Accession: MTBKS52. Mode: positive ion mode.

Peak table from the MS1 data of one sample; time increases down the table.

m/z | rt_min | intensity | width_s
547.293 | 7.91 | 2.1e1 | 3
682.268 | 7.91 | 1.9e1 | 2
113.020 | 7.91 | 1.0e1 | 7
302.109 | 7.91 | 7.1e0 | 4
568.324 | 7.92 | 4.7e1 | 7
110.019 | 7.92 | 2.7e1 | 13
169.979 | 7.92 | 2.2e1 | 6
641.253 | 7.92 | 1.3e1 | 5
184.991 | 7.93 | 2.0e1 | 4
565.313 | 7.93 | 1.5e1 | 5
131.973 | 7.93 | 7.1e0 | 5
273.226 | 7.94 | 1.2e1 | 4
117.963 | 7.94 | 9.1e0 | 8
102.034 | 7.94 | 6.8e0 | 4
643.238 | 7.94 | 6.1e0 | 8
529.269 | 7.95 | 9.1e0 | 4
617.227 | 7.95 | 7.1e0 | 7
130.011 | 7.95 | 6.1e0 | 2
182.982 | 7.96 | 2.3e1 | 5
117.935 | 7.96 | 9.1e0 | 5
467.274 | 7.96 | 6.1e0 | 3
679.280 | 7.97 | 2.6e1 | 4
111.523 | 7.97 | 1.5e1 | 9
213.889 | 7.97 | 7.1e0 | 5
602.330 | 8.02 | 1.7e1 | 4
568.328 | 8.03 | 2.1e1 | 5
182.988 | 8.03 | 2.1e1 | 4
171.992 | 8.04 | 1.9e1 | 6
100.014 | 8.04 | 6.1e0 | 6
679.274 | 8.05 | 1.3e1 | 4
602.346 | 8.05 | 1.1e1 | 6
126.959 | 8.05 | 9.2e0 | 6
529.258 | 8.05 | 9.1e0 | 3
513.301 | 8.06 | 1.2e1 | 3
184.985 | 8.07 | 1.3e1 | 5
243.888 | 8.08 | 8.1e0 | 4
117.961 | 8.09 | 1.2e1 | 4
169.980 | 8.10 | 2.4e1 | 15
241.887 | 8.11 | 2.0e1 | 4
114.970 | 8.11 | 1.2e1 | 5
111.986 | 8.12 | 2.0e1 | 3
154.997 | 8.13 | 2.9e1 | 4
112.969 | 8.13 | 9.7e0 | 4
113.015 | 8.13 | 7.1e0 | 5
159.967 | 8.14 | 1.9e1 | 5
143.965 | 8.14 | 1.6e1 | 7
158.009 | 8.15 | 1.2e1 | 5
149.028 | 8.15 | 9.3e0 | 9
282.918 | 8.16 | 9.9e0 | 4
187.956 | 8.17 | 6.1e0 | 5
301.252 | 8.18 | 6.1e0 | 5
117.970 | 8.20 | 6.1e0 | 6
153.012 | 8.22 | 7.5e0 | 5
143.967 | 8.23 | 1.3e1 | 3
102.092 | 8.23 | 7.9e0 | 5
125.964 | 8.23 | 6.1e0 | 5
142.988 | 8.25 | 7.8e0 | 3
154.991 | 8.26 | 3.3e1 | 4
228.199 | 8.26 | 2.7e1 | 9
113.017 | 8.26 | 1.3e1 | 6
114.972 | 8.28 | 1.1e1 | 8
242.890 | 8.29 | 7.1e0 | 5
154.995 | 8.30 | 2.9e1 | 5
139.986 | 8.30 | 2.2e1 | 8
140.996 | 8.30 | 1.6e1 | 3
204.975 | 8.30 | 6.1e0 | 8
111.981 | 8.31 | 2.7e1 | 3
112.521 | 8.34 | 1.1e1 | 8
497.324 | 8.36 | 9.1e0 | 4
201.004 | 8.38 | 1.2e1 | 5
274.862 | 8.39 | 1.1e1 | 4
258.893 | 8.40 | 1.9e1 | 5
169.978 | 8.41 | 2.0e1 | 8
110.517 | 8.41 | 7.1e0 | 6
366.172 | 8.41 | 7.1e0 | 3
147.981 | 8.41 | 6.1e0 | 4
171.997 | 8.42 | 1.6e1 | 14
117.964 | 8.42 | 1.2e1 | 3
151.951 | 8.42 | 7.1e0 | 4
111.985 | 8.44 | 2.7e1 | 8
184.985 | 8.45 | 2.4e1 | 11
169.983 | 8.45 | 1.9e1 | 10
100.018 | 8.45 | 6.1e0 | 5
111.520 | 8.46 | 1.8e1 | 20
199.995 | 8.46 | 6.1e0 | 3
139.989 | 8.46 | 2.8e1 | 10
265.099 | 8.46 | 1.4e1 | 3
100.011 | 8.46 | 6.1e0 | 8
241.888 | 8.47 | 2.5e1 | 5
154.989 | 8.48 | 1.7e1 | 4
142.966 | 8.48 | 1.0e1 | 4
112.517 | 8.49 | 1.2e1 | 4
114.974 | 8.49 | 8.8e0 | 3
282.905 | 8.49 | 8.1e0 | 6
140.964 | 8.51 | 6.2e0 | 5
243.887 | 8.52 | 1.1e1 | 3
467.316 | 8.52 | 7.1e0 | 4
156.970 | 8.52 | 1.6e1 | 4
387.195 | 8.53 | 1.4e1 | 3
201.014 | 8.53 | 1.3e1 | 6
101.508 | 8.53 | 7.7e0 | 4
144.990 | 8.53 | 6.1e0 | 3
241.891 | 8.54 | 2.7e1 | 3
154.997 | 8.54 | 2.6e1 | 8
111.983 | 8.56 | 2.7e1 | 9
112.520 | 8.56 | 1.1e1 | 8
113.016 | 8.57 | 1.6e1 | 5
102.033 | 8.57 | 7.1e0 | 8
143.962 | 8.58 | 1.8e1 | 4
201.012 | 8.58 | 1.5e1 | 6
102.092 | 8.58 | 9.1e0 | 5
140.951 | 8.59 | 7.1e0 | 4
117.962 | 8.60 | 1.0e1 | 12
176.972 | 8.60 | 1.0e1 | 4
171.997 | 8.61 | 1.7e1 | 3
100.014 | 8.61 | 8.1e0 | 2
111.523 | 8.62 | 2.0e1 | 12
156.964 | 8.62 | 1.2e1 | 6
112.523 | 8.63 | 7.1e0 | 4
113.019 | 8.63 | 1.1e1 | 5
497.317 | 8.64 | 9.1e0 | 5
114.971 | 8.67 | 1.3e1 | 5
111.985 | 8.68 | 2.5e1 | 7
158.003 | 8.68 | 2.0e1 | 6
185.985 | 8.68 | 9.5e0 | 5
153.984 | 8.68 | 9.1e0 | 5
169.981 | 8.72 | 2.4e1 | 7
117.966 | 8.72 | 8.1e0 | 5
201.010 | 8.74 | 1.3e1 | 5
127.970 | 8.74 | 6.1e0 | 6
171.994 | 8.74 | 1.7e1 | 7
114.017 | 8.74 | 6.1e0 | 4
241.892 | 8.77 | 2.9e1 | 6
112.521 | 8.77 | 1.2e1 | 9
199.987 | 8.77 | 1.0e1 | 3
124.964 | 8.77 | 6.1e0 | 2
130.008 | 8.78 | 1.2e1 | 9
169.976 | 8.79 | 2.1e1 | 5
112.959 | 8.79 | 1.0e1 | 3
100.015 | 8.79 | 9.1e0 | 6
143.963 | 8.80 | 2.2e1 | 4
165.992 | 8.80 | 1.2e1 | 4
100.019 | 8.80 | 6.1e0 | 5
140.994 | 8.81 | 1.1e1 | 3
274.872 | 8.81 | 6.1e0 | 5
153.984 | 8.82 | 1.1e1 | 4
184.987 | 8.83 | 2.6e1 | 4
158.005 | 8.83 | 1.9e1 | 6
110.524 | 8.83 | 6.1e0 | 4
149.949 | 8.84 | 9.1e0 | 4
110.019 | 8.85 | 3.4e1 | 48
115.967 | 8.85 | 2.8e1 | 13
112.963 | 8.85 | 1.4e1 | 7
159.961 | 8.85 | 1.3e1 | 4
114.973 | 8.85 | 1.3e1 | 9
144.987 | 8.85 | 9.3e0 | 2
130.013 | 8.86 | 9.1e0 | 4
139.987 | 8.87 | 2.6e1 | 5
126.960 | 8.87 | 1.1e1 | 3
185.983 | 8.87 | 1.0e1 | 2
184.999 | 8.88 | 1.5e1 | 5
241.892 | 8.89 | 2.8e1 | 11
243.885 | 8.89 | 1.1e1 | 8
275.897 | 8.89 | 9.1e0 | 4
147.972 | 8.89 | 9.1e0 | 10
213.895 | 8.89 | 6.1e0 | 3
100.013 | 8.91 | 7.1e0 | 6
291.195 | 8.92 | 7.1e0 | 5
169.982 | 8.93 | 2.1e1 | 10
159.963 | 8.93 | 1.8e1 | 7
171.995 | 8.93 | 1.4e1 | 7
140.998 | 8.93 | 1.1e1 | 3
111.984 | 8.95 | 2.3e1 | 12
114.969 | 8.95 | 1.4e1 | 3
158.005 | 8.96 | 1.7e1 | 7
117.958 | 8.96 | 9.1e0 | 7
476.277 | 8.97 | 8.1e0 | 4
110.022 | 8.98 | 2.8e1 | 6
113.015 | 8.98 | 1.2e1 | 3
140.959 | 8.98 | 1.1e1 | 5
149.953 | 8.98 | 8.1e0 | 2
268.118 | 8.98 | 8.1e0 | 3
366.046 | 8.99 | 2.5e1 | 3
488.271 | 9.00 | 3.6e1 | 2
489.107 | 9.00 | 3.2e1 | 4
826.283 | 9.01 | 2.7e1 | 6
433.249 | 9.01 | 2.3e1 | 6
441.117 | 9.01 | 1.3e1 | 5
176.979 | 9.01 | 1.1e1 | 4
303.887 | 9.01 | 1.1e1 | 5
142.967 | 9.01 | 7.1e0 | 3
405.225 | 9.01 | 4.4e1 | 4
410.179 | 9.01 | 3.1e1 | 4
827.275 | 9.01 | 2.4e1 | 5
159.968 | 9.01 | 1.3e1 | 4
119.052 | 9.01 | 1.0e1 | 4
140.998 | 9.02 | 1.6e1 | 5
369.173 | 9.03 | 3.9e1 | 6
796.355 | 9.03 | 1.6e1 | 6
243.891 | 9.03 | 8.1e0 | 4
